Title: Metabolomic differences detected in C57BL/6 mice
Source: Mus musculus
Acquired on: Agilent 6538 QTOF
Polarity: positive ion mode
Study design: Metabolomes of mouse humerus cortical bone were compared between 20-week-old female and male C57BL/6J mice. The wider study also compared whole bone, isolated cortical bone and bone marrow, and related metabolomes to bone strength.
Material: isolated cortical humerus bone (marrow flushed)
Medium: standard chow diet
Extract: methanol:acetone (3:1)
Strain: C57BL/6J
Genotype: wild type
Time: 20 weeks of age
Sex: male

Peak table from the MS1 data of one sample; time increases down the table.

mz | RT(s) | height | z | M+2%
460.919 | 1479 | 1.1e3 | - | -
399.298 | 1481 | 1.2e3 | - | -
315.187 | 1482 | 2.4e3 | - | -
189.044 | 1482 | 1.0e3 | - | -
252.965 | 1484 | 1.4e3 | - | -
368.423 | 1484 | 1.3e3 | - | -
403.066 | 1484 | 1.1e3 | - | -
270.969 | 1485 | 5.5e3 | - | -
200.945 | 1485 | 3.2e3 | - | -
320.949 | 1488 | 1.4e3 | - | -
295.936 | 1488 | 1.4e3 | - | -
336.925 | 1490 | 2.6e3 | - | -
666.804 | 1490 | 1.2e3 | - | -
626.838 | 1490 | 1.1e3 | - | -
252.959 | 1492 | 1.9e3 | - | -
189.010 | 1492 | 1.5e3 | - | -
